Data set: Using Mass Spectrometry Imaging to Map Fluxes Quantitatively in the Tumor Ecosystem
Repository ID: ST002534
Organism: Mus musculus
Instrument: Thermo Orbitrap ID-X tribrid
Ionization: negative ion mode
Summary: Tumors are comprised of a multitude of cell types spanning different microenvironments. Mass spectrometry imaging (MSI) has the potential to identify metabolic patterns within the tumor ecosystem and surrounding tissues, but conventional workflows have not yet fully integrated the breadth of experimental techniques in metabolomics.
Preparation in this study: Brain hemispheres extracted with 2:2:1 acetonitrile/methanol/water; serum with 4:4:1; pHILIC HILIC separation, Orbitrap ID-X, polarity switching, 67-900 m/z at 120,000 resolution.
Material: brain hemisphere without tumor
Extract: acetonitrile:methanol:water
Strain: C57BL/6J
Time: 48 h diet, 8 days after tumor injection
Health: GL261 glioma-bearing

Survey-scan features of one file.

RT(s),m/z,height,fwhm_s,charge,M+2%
890,109.041,1.9e3,28,-,-
890,96.009,1.7e3,10,-,-
890,113.036,1.7e3,28,-,-
892,94.993,3.0e4,30,-,-
892,191.020,1.1e4,20,-,-
892,95.980,7.5e3,28,-,-
892,125.900,3.9e3,86,-,-
892,166.957,2.8e3,34,-,-
892,120.972,2.7e3,20,-,-
892,97.041,2.4e3,30,-,-
892,162.982,2.2e3,18,-,-
892,94.030,2.0e3,44,-,-
892,352.925,2.0e3,113,-,-
892,169.098,1.7e3,28,-,-
894,133.014,7.9e3,30,-,-
894,83.025,6.6e3,20,-,-
894,216.922,2.4e3,20,-,-
894,94.001,2.2e3,20,-,-
894,100.040,1.8e3,20,-,-
896,113.024,1.9e3,56,-,-
898,80.964,2.2e3,16,-,-
898,129.056,2.0e3,14,-,-
898,93.009,2.0e3,24,-,-
900,105.936,6.2e3,18,-,-
900,92.025,5.5e3,16,-,-
900,157.123,4.6e3,34,-,-
900,154.960,3.0e3,10,-,-
900,82.030,1.9e3,12,-,-
900,99.926,1.6e3,8,-,-
900,91.030,1.5e3,78,-,-
902,126.905,9.5e3,123,-,-
902,98.025,5.2e3,12,-,-
902,121.029,4.0e3,38,-,-
902,172.970,2.0e3,46,-,-
902,102.020,1.8e3,8,-,-
904,173.496,5.0e3,14,-,-
904,559.857,1.5e3,16,-,-
904,130.051,1.5e3,32,-,-
906,173.494,5.0e3,24,-,-
906,648.823,1.6e3,14,-,-
908,234.920,6.0e3,74,-,-
908,83.025,5.8e3,14,-,-
908,74.025,3.0e3,16,-,-
908,179.056,2.3e3,20,-,-
908,96.009,2.3e3,38,-,-
908,99.926,2.3e3,14,-,-
908,560.844,1.7e3,12,-,-
910,350.914,5.8e3,53,-,-
910,216.922,2.8e3,26,-,-
910,87.045,2.2e3,38,-,-
910,105.044,1.6e3,14,-,-
912,157.123,5.5e3,18,-,-
912,121.029,3.5e3,32,-,-
912,96.970,3.4e3,16,-,-
912,75.009,3.4e3,20,-,-
912,118.009,2.7e3,28,-,-
912,142.051,2.5e3,80,-,-
912,100.040,2.3e3,32,-,-
912,86.025,2.1e3,44,-,-
912,129.056,1.6e3,12,-,-
914,94.993,2.9e4,10,-,-
914,90.971,7.7e3,48,-,-
914,93.019,6.2e3,26,-,-
914,99.020,3.7e3,14,-,-
914,82.030,2.3e3,18,-,-
914,94.030,1.7e3,10,-,-
916,191.020,1.2e4,22,-,-
916,166.054,8.2e3,18,-,-
916,148.040,3.9e3,54,-,-
916,115.040,2.0e3,12,-,-
916,724.830,1.7e3,69,-,-
918,86.975,1.3e4,55,-,-
918,116.072,2.3e3,28,-,-
920,194.906,3.1e4,6,-,-
920,274.882,1.1e4,55,-,-
920,195.906,4.5e3,8,-,-
920,80.965,2.9e3,32,-,-
920,272.883,2.8e3,14,-,-
920,162.982,2.3e3,36,-,-
920,403.832,1.9e3,20,-,-
920,149.047,1.5e3,20,-,-
922,548.867,1.3e4,117,-,-
922,95.980,6.9e3,16,-,-
922,144.975,6.4e3,12,-,-
922,98.025,6.1e3,30,-,-
922,351.924,2.3e3,70,-,-
922,746.812,2.0e3,44,-,-
922,94.030,2.0e3,18,-,-
924,76.970,3.3e4,28,-,-
924,93.019,6.3e3,8,-,-
924,572.811,4.2e3,75,-,-
924,115.040,2.6e3,18,-,-
924,560.840,1.9e3,38,-,-
924,155.002,1.6e3,95,-,-
926,133.014,6.4e3,14,-,-
926,83.025,6.2e3,14,-,-
926,124.040,3.5e3,20,-,-
926,116.959,2.3e3,14,-,-
926,179.056,2.2e3,22,-,-
926,111.020,2.2e3,99,-,-
